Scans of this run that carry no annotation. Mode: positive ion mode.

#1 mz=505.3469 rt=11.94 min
Main peaks, above 10% of base peak: 505.345 225.108
Other peaks, below 10%: 249.144 148.038 148.031 148.024 148.044 148.050 148.018 240.229 211.093

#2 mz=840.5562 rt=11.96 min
Main peaks, above 10% of base peak: 313.271 625.454 840.551 387.226 589.478 259.203
Other peaks, below 10%: 277.214 333.239 313.190 241.193 133.100

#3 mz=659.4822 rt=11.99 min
Main peaks, above 10% of base peak: 659.487 613.475 319.222
Other peaks, below 10%: 591.493 359.252 347.180

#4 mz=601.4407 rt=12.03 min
Main peaks, above 10% of base peak: 601.439 305.206 333.237
Other peaks, below 10%: 319.221 291.190 335.216 133.085 290.170 345.165 307.185 415.250 273.113 596.165

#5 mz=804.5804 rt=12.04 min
Main peaks, above 10% of base peak: 313.271 607.490 589.479 351.250 277.214
Other peaks, below 10%: 249.219 369.259 467.369 295.224 227.125 259.202

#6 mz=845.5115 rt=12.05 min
Main peaks, above 10% of base peak: 845.509 809.532 497.304 683.429 695.429
Other peaks, below 10%: 553.294 791.523 335.216

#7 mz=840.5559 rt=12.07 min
Main peaks, above 10% of base peak: 313.271 625.454 387.226 589.478 840.551
Other peaks, below 10%: 259.203 277.214 313.191 333.239 241.193

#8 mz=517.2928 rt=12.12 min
Main peaks, above 10% of base peak: 517.292 244.035
Other peaks, below 10%: 175.973 216.999 305.206 312.098 193.984 285.061 311.090 333.236 291.190 188.956 243.028 453.967 381.654 324.299 417.789 179.046 355.742 283.710

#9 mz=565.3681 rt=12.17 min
Main peaks, above 10% of base peak: 565.363 519.361 225.108
Other peaks, below 10%: 497.377 341.264 495.826 496.827 313.270 309.127 529.417 439.839 468.415 558.580 489.809 324.282 478.656 367.754 363.246 358.153 196.089 418.249 309.877

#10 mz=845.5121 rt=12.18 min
Main peaks, above 10% of base peak: 845.501 809.532 497.304
Other peaks, below 10%: 695.428 148.038 683.424 148.031 553.289 148.044 807.509 791.515 148.024 313.269 601.473 148.051 148.018

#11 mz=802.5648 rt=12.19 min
Main peaks, above 10% of base peak: 313.271 605.473 293.208 247.203 275.198 802.563 367.244
Other peaks, below 10%: 229.193 209.151 587.464

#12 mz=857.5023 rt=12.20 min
Main peaks, above 10% of base peak: 631.486 319.221 393.258

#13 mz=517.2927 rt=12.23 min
Main peaks, above 10% of base peak: 517.292 244.035
Other peaks, below 10%: 175.973 216.999 312.098 193.984 311.089 285.061 279.117 261.144 314.273 313.273 363.106 300.259 462.541 372.136 261.108 458.306 312.724 499.401 489.448

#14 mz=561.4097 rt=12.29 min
Main peaks, above 10% of base peak: 561.405
Other peaks, below 10%: 249.143 530.285 416.492 528.286 305.170 266.824 391.671 153.083 478.038 522.583 357.735 342.720 231.789 476.285 188.115 141.088 161.017 124.075

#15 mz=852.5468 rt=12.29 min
Main peaks, above 10% of base peak: 591.494 313.271 852.551 353.265 279.229
Other peaks, below 10%: 767.520 148.032 148.039 148.045 153.126 148.026 135.115 183.136 148.020 251.235

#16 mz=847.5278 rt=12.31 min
Main peaks, above 10% of base peak: 811.548 847.520 497.304 669.413
Other peaks, below 10%: 555.310 809.534

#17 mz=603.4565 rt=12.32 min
Main peaks, above 10% of base peak: 603.456
Other peaks, below 10%: 291.191 309.201 333.236 148.033 337.232 351.248 323.218 148.046 148.040 148.027 293.207 148.052 148.021 313.271 347.181 588.148 148.015 497.316 183.829 407.408 351.341

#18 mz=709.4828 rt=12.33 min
Main peaks, above 10% of base peak: 709.478 664.452 496.265
Other peaks, below 10%: 552.326 608.389 397.218 148.032 563.385 495.261 148.038 148.044 148.025 553.365 668.574 673.495 148.019 439.198 148.051 453.241 551.322 677.444 461.009

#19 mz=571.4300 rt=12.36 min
Main peaks, above 10% of base peak: 319.221 291.190 571.432 372.228 133.085
Other peaks, below 10%: 148.038 371.224 148.031 148.044 148.025 287.123

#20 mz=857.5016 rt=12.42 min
Main peaks, above 10% of base peak: 631.486 857.491 319.221 393.258
Other peaks, below 10%: 619.272

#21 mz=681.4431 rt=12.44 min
Main peaks, above 10% of base peak: 681.441 645.465 333.201
Other peaks, below 10%: 438.280 664.454 496.265 552.326 389.226

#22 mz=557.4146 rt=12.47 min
Main peaks, above 10% of base peak: 291.190 557.413

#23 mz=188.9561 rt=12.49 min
Main peaks, above 10% of base peak: 147.930 188.956 165.940 148.085
Other peaks, below 10%: 146.083 159.090 160.098 147.090 124.914

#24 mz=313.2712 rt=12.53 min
Main peaks, above 10% of base peak: 313.271
Other peaks, below 10%: 257.245 278.919 277.122 202.186 265.868 156.016 128.124 122.040 129.060

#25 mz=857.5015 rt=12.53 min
Main peaks, above 10% of base peak: 631.486 319.221 857.500 148.037
Other peaks, below 10%: 148.030 393.257 313.271 148.044 148.024 148.050 777.543 375.246 148.018 721.459

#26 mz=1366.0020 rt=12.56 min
Main peaks, above 10% of base peak: 482.453 500.463 284.292 266.282
Other peaks, below 10%: 216.194 464.443

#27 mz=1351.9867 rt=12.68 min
Main peaks, above 10% of base peak: 482.453 500.463 284.292 266.282
Other peaks, below 10%: 216.194 658.484 464.442 676.495

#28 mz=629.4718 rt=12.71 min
Main peaks, above 10% of base peak: 629.471 333.237 319.221
Other peaks, below 10%: 265.190 313.272 342.268 415.250 335.216 133.084 515.371 342.058 345.165 442.409 327.776 575.496 363.287 186.920 430.222 517.135 254.059 505.849 188.968

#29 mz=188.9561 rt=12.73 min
Main peaks, above 10% of base peak: 147.930 188.956 165.940 148.085
Other peaks, below 10%: 146.082 160.098 124.914 159.090

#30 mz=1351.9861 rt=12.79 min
Main peaks, above 10% of base peak: 482.453 500.463 284.292 266.282
Other peaks, below 10%: 216.194 658.484 464.442 676.495

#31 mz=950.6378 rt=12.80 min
Main peaks, above 10% of base peak: 591.494 313.271 353.266 279.229
Other peaks, below 10%: 148.031 183.136 148.038 148.044 251.234

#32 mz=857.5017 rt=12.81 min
Main peaks, above 10% of base peak: 631.486 857.499 319.221 721.460 393.258

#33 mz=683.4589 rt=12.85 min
Main peaks, above 10% of base peak: 647.481 683.456 335.216 533.377 521.377 507.454
Other peaks, below 10%: 313.271 507.362

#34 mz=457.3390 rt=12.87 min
Main peaks, above 10% of base peak: 457.345
Other peaks, below 10%: 195.097 233.089 435.962 440.113 400.796 378.712 266.970 383.796 367.308 158.011 309.187 240.065 174.788 120.964

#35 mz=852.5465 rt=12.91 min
Main peaks, above 10% of base peak: 591.494 313.271 353.265 279.229 852.555 148.033
Other peaks, below 10%: 153.126 148.040 148.027 148.046 135.115 148.021 148.052

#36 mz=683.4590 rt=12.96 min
Main peaks, above 10% of base peak: 647.481 683.456 533.377 335.216 521.376
Other peaks, below 10%: 629.469 391.241

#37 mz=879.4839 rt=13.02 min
Main peaks, above 10% of base peak: 879.482 583.248
Other peaks, below 10%: 623.242 811.456 329.025 270.983 341.205 148.032 148.039 148.026 148.044 148.019

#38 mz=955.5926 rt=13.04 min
Main peaks, above 10% of base peak: 955.589 659.356
Other peaks, below 10%: 699.350 793.539 497.304 405.132 537.295 313.270 319.221 717.438 395.313 845.346 819.350 431.298 304.106 459.466 454.965 210.021 342.081 191.177 402.655 268.067

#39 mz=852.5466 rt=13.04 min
Main peaks, above 10% of base peak: 591.494 313.271 353.265 279.229 148.036 852.558
Other peaks, below 10%: 153.126 148.029 148.042 148.023

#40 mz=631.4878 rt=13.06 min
Main peaks, above 10% of base peak: 631.493 319.221 585.444
Other peaks, below 10%: 291.190 375.248 313.271 361.432 563.462 427.177 329.267 561.843 320.288 552.047 123.115 510.355 207.141 262.105 274.822 283.200 350.716

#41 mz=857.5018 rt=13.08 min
Main peaks, above 10% of base peak: 631.486 857.497 319.221 393.258
Other peaks, below 10%: 721.463

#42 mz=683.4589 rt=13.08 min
Main peaks, above 10% of base peak: 647.480 683.458 335.216 391.243 533.378 148.037 521.378 148.031 507.454
Other peaks, below 10%: 148.025 148.043 148.050 629.469 148.019 313.270 446.757 487.513 148.055

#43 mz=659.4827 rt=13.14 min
Main peaks, above 10% of base peak: 659.481 613.476 319.221
Other peaks, below 10%: 148.038 341.265 148.031 153.126 591.493 133.085 279.230 148.025

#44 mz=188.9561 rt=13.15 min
Main peaks, above 10% of base peak: 147.930 188.956 165.940 148.085
Other peaks, below 10%: 146.082 160.098 124.914

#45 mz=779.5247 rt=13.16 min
Main peaks, above 10% of base peak: 779.521 497.304
Other peaks, below 10%: 523.283 711.535 305.206 721.459 313.271 528.253 729.377 398.484 310.324 263.954 509.890 598.168 492.968 511.492 553.999 449.141 674.995 253.995 409.337 664.965

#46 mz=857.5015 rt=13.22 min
Main peaks, above 10% of base peak: 631.486 857.498 319.221 393.258

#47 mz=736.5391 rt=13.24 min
Main peaks, above 10% of base peak: 495.262 663.448 551.324 607.387 148.035 439.200 148.041 148.047 148.028 148.022 497.471 736.541 148.053 366.711 388.901 266.794 339.220 343.080 650.661 474.440 274.755 653.599

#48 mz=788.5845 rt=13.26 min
Main peaks, above 10% of base peak: 591.494 313.271 353.265 279.229 169.121 720.458

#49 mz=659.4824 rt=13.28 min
Main peaks, above 10% of base peak: 659.481 613.475 319.221
Other peaks, below 10%: 148.034 591.493 359.253 341.266 148.041

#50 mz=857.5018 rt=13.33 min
Main peaks, above 10% of base peak: 631.486 857.498 319.221 393.258

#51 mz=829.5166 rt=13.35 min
Main peaks, above 10% of base peak: 829.515 793.538 497.304 603.455
Other peaks, below 10%: 667.397 537.299 653.418 291.190 319.221 313.271

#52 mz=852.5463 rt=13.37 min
Main peaks, above 10% of base peak: 591.494 313.271 353.265 279.229
Other peaks, below 10%: 584.251 153.126 794.541 539.285 243.208 583.248

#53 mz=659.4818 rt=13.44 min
Main peaks, above 10% of base peak: 659.480 613.475 319.221
Other peaks, below 10%: 591.493 359.251 341.265 279.229

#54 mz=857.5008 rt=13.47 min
Main peaks, above 10% of base peak: 631.486 857.498 319.221 393.258

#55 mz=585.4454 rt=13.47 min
Main peaks, above 10% of base peak: 319.221 291.190 585.442
Other peaks, below 10%: 148.038 148.031 148.044 372.228 148.025

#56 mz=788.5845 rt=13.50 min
Main peaks, above 10% of base peak: 591.494 313.271 353.265 279.229
Other peaks, below 10%: 153.126 261.219

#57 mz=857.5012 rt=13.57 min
Main peaks, above 10% of base peak: 631.486 857.498 319.221
Other peaks, below 10%: 393.258 619.270

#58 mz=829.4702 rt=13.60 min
Main peaks, above 10% of base peak: 603.455 793.539 291.190 497.304 365.226
Other peaks, below 10%: 653.381 537.298 313.270 347.216 788.327 148.032

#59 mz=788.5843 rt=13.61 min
Main peaks, above 10% of base peak: 591.493 313.271 720.458 353.266 279.229
Other peaks, below 10%: 153.126 251.235

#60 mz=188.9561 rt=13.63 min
Main peaks, above 10% of base peak: 147.930 188.956 165.940 148.086
Other peaks, below 10%: 146.082 160.098 159.090

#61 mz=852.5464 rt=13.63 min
Main peaks, above 10% of base peak: 591.494 313.271 353.266 584.251 279.229 583.248
Other peaks, below 10%: 852.548 153.126 595.210 596.214 539.285 233.224 329.025 261.219 270.983

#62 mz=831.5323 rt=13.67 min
Main peaks, above 10% of base peak: 795.553 831.531 587.460 497.304 605.463 813.474 603.455
Other peaks, below 10%: 539.314 291.190 313.270 604.458 349.232

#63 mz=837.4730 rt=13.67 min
Main peaks, above 10% of base peak: 837.471 583.247 581.232
Other peaks, below 10%: 329.025 270.983 313.271 148.035 299.193 314.274 301.208

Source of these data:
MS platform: Orbitrap Fusion
Study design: Interlaboratory comparison of LC-MS profiling of marine dissolved organic matter and algal extracts. Samples include algal extract alone, a marine DOM matrix, and mixtures of algal extract with the matrix at different proportions.
Preparation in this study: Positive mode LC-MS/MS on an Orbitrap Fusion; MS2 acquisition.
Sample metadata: method: positive mode, MS2, Orbitrap Fusion
Project: DOM Interlab-LCMS 2021 - lab20
Repository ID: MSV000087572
